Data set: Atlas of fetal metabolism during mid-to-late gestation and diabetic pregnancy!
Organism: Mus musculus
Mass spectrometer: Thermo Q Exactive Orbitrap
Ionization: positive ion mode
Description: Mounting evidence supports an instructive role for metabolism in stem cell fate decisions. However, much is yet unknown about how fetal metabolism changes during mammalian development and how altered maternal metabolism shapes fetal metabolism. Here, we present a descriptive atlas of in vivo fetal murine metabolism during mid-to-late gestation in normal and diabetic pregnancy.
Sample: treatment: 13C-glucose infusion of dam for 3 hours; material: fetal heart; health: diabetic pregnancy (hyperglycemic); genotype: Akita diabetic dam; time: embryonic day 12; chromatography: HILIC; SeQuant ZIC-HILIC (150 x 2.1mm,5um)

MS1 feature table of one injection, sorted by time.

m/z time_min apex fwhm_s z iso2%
361.138 4.13 3.2e4 54 - -
251.127 4.13 2.2e4 22 - -
183.087 4.13 1.9e4 19 - -
169.133 4.13 1.8e4 92 - -
267.133 4.13 1.6e4 32 - -
196.080 4.13 1.5e4 25 - -
266.139 4.13 1.5e4 25 - -
352.123 4.13 1.4e4 31 - -
298.166 4.18 1.9e5 25 1 -
281.139 4.18 1.7e5 28 1 -
159.062 4.18 1.3e5 25 - -
139.097 4.18 8.3e4 22 - -
101.060 4.18 7.7e4 28 - -
303.121 4.18 7.4e4 19 - -
258.080 4.18 5.3e4 31 - -
200.128 4.18 4.8e4 51 - -
384.202 4.18 4.6e4 28 - -
400.160 4.18 3.8e4 41 - -
280.143 4.18 3.7e4 22 - -
333.131 4.18 3.1e4 13 - -
205.047 4.18 3.0e4 41 - -
263.109 4.18 2.9e4 32 - -
198.133 4.18 2.7e4 32 - -
137.086 4.18 2.5e4 19 - -
180.068 4.18 2.2e4 22 - -
595.154 4.18 2.1e4 32 - -
137.075 4.18 2.0e4 16 - -
302.124 4.23 1.4e5 19 - -
254.140 4.23 8.3e4 25 - -
297.169 4.23 3.8e4 22 - -
237.113 4.23 2.4e4 19 - -
299.162 4.29 4.4e4 13 - -
368.207 4.29 3.4e4 16 - -
224.113 4.29 2.9e4 19 - -
137.038 4.29 2.8e4 22 - -
137.098 4.29 2.2e4 22 - -
175.001 4.34 1.0e5 29 - -
573.172 4.34 8.5e4 44 - -
364.091 4.34 3.1e4 41 - -
212.111 4.34 2.5e4 50 - -
83.050 4.34 2.1e4 22 - -
356.153 4.34 2.0e4 25 - -
298.185 4.39 2.1e5 22 1 -
168.076 4.39 1.9e5 35 1 -
132.096 4.39 1.4e5 13 - -
268.174 4.39 1.3e5 19 - -
174.076 4.39 1.2e5 47 - -
412.233 4.39 1.1e5 25 1 -
200.237 4.39 8.6e4 38 - -
382.199 4.39 6.9e4 117 - -
129.102 4.39 6.3e4 16 - -
295.065 4.39 6.0e4 22 - -
231.107 4.39 4.7e4 35 - -
161.092 4.39 4.5e4 38 - -
132.113 4.39 4.2e4 45 - -
307.150 4.39 3.7e4 29 - -
132.110 4.39 3.6e4 19 - -
176.065 4.39 3.5e4 13 - -
411.237 4.39 3.3e4 16 - -
370.114 4.39 2.6e4 41 - -
438.195 4.39 2.5e4 19 - -
201.123 4.39 2.2e4 41 - -
183.041 4.39 1.9e4 51 - -
480.160 4.39 1.5e4 32 - -
130.050 4.44 2.0e5 44 - -
205.120 4.44 1.7e5 13 - -
192.065 4.44 1.7e5 29 1 -
85.028 4.44 1.3e5 16 - -
420.178 4.44 1.2e5 25 1 -
198.087 4.44 1.2e5 35 - -
222.107 4.44 1.1e5 35 - -
204.151 4.44 1.1e5 48 - -
241.079 4.44 1.1e5 38 1 20
413.372 4.44 8.4e4 32 - -
204.048 4.44 7.2e4 9 - -
212.175 4.44 6.3e4 16 - -
138.043 4.44 5.1e4 32 - -
173.128 4.44 5.0e4 60 - -
244.089 4.44 3.8e4 22 - -
307.092 4.44 3.4e4 19 - -
148.096 4.44 3.2e4 32 - -
233.113 4.44 3.1e4 25 - -
100.111 4.44 2.9e4 16 - -
353.201 4.44 2.6e4 25 - -
319.139 4.44 2.2e4 35 - -
175.998 4.44 2.0e4 16 - -
432.178 4.44 1.9e4 38 - -
203.081 4.44 1.6e4 22 - -
171.100 4.44 1.4e4 29 - -
132.096 4.50 1.7e5 38 - -
132.097 4.50 1.5e5 45 - -
197.113 4.50 1.3e5 19 - -
204.162 4.50 1.2e5 16 - -
204.104 4.50 9.4e4 45 - -
204.080 4.50 8.7e4 16 - -
345.129 4.50 6.4e4 25 - -
76.076 4.50 4.6e4 35 - -
350.143 4.50 4.0e4 29 - -
120.102 4.50 4.0e4 16 - -
409.067 4.50 3.1e4 22 - -
247.047 4.50 3.0e4 25 - -
312.110 4.50 2.9e4 41 - -
206.096 4.50 2.7e4 13 - -
141.113 4.50 2.2e4 114 - -
262.110 4.50 2.1e4 32 - -
110.035 4.50 2.0e4 19 - -
232.128 4.50 1.6e4 32 - -
424.184 4.50 1.6e4 38 - -
204.044 4.55 2.1e5 19 - -
240.108 4.55 1.8e5 38 1 -
342.310 4.55 1.5e5 35 1 -
132.061 4.55 1.3e5 41 - -
126.077 4.55 8.0e4 28 - -
204.138 4.55 7.4e4 41 - -
136.075 4.55 5.3e4 41 - -
203.890 4.55 5.0e4 35 - -
256.096 4.55 3.5e4 29 - -
115.087 4.55 2.6e4 13 - -
205.120 4.61 2.3e5 22 - -
200.176 4.61 1.7e5 16 - -
145.049 4.61 9.7e4 35 - -
319.054 4.61 6.9e4 29 - -
102.066 4.61 6.4e4 25 - -
350.191 4.61 6.2e4 25 - -
100.112 4.61 4.7e4 22 - -
134.108 4.61 4.7e4 41 - -
530.140 4.61 3.0e4 26 - -
197.980 4.61 2.8e4 22 - -
387.085 4.61 2.6e4 19 - -
122.069 4.61 2.3e4 16 - -
137.027 4.61 2.1e4 32 - -
383.204 4.61 1.9e4 82 - -
318.130 4.61 1.7e4 16 - -
204.110 4.66 1.9e5 32 - -
132.119 4.66 1.9e5 38 - -
370.232 4.66 1.8e5 35 1 -
132.107 4.66 1.7e5 41 - -
187.107 4.66 1.7e5 32 - -
186.112 4.66 1.4e5 35 1 -
146.081 4.66 9.7e4 41 - -
280.138 4.66 8.9e4 35 - -
132.082 4.66 8.6e4 26 - -
164.091 4.66 7.8e4 41 - -
677.209 4.66 5.0e4 38 - -
286.158 4.66 4.8e4 29 - -
204.357 4.66 4.6e4 32 - -
102.091 4.66 4.6e4 22 - -
107.967 4.66 4.0e4 26 - -
190.082 4.66 3.1e4 22 - -
257.053 4.66 2.1e4 25 - -
251.054 4.66 2.1e4 127 - -
85.028 4.71 1.8e5 26 - -
133.099 4.71 1.0e5 41 - -
259.103 4.71 9.5e4 32 - -
392.147 4.71 6.6e4 41 - -
127.123 4.71 5.6e4 19 - -
208.133 4.71 5.4e4 35 - -
203.888 4.71 5.2e4 16 - -
747.268 4.71 4.9e4 41 1 -
204.354 4.71 4.9e4 35 - -
514.311 4.71 4.9e4 35 - -
320.180 4.71 3.1e4 22 - -
329.004 4.71 3.0e4 266 - -
216.086 4.71 2.4e4 35 - -
262.128 4.71 2.2e4 22 - -
204.135 4.76 2.1e5 35 - -
204.142 4.76 1.7e5 19 - -
118.095 4.76 1.6e5 16 - -
204.201 4.76 1.6e5 22 - -
193.094 4.76 1.6e5 76 1 -
204.107 4.76 1.4e5 32 - -
286.096 4.76 1.3e5 16 - -
132.085 4.76 1.1e5 29 - -
132.106 4.76 1.1e5 41 - -
132.108 4.76 7.3e4 41 - -
132.111 4.76 5.4e4 35 - -
132.094 4.76 5.2e4 45 - -
118.189 4.76 4.9e4 35 - -
191.102 4.76 3.3e4 35 - -
179.063 4.76 2.8e4 215 - -
413.140 4.76 2.4e4 19 - -
151.111 4.76 2.1e4 22 - -
468.242 4.76 1.8e4 105 - -
118.120 4.82 2.1e5 16 - -
118.069 4.82 1.9e5 13 - -
118.092 4.82 1.7e5 29 - -
186.160 4.82 1.6e5 22 - -
118.080 4.82 1.4e5 26 - -
118.077 4.82 1.3e5 19 - -
204.083 4.82 1.3e5 19 - -
151.057 4.82 1.3e5 26 - -
445.163 4.82 1.2e5 73 1 -
150.079 4.82 1.1e5 13 - -
217.118 4.82 1.0e5 38 - -
676.207 4.82 1.0e5 38 - -
150.064 4.82 9.3e4 19 - -
209.068 4.82 7.8e4 73 - -
205.118 4.82 6.1e4 45 - -
194.022 4.82 5.3e4 13 - -
155.045 4.82 5.0e4 38 - -
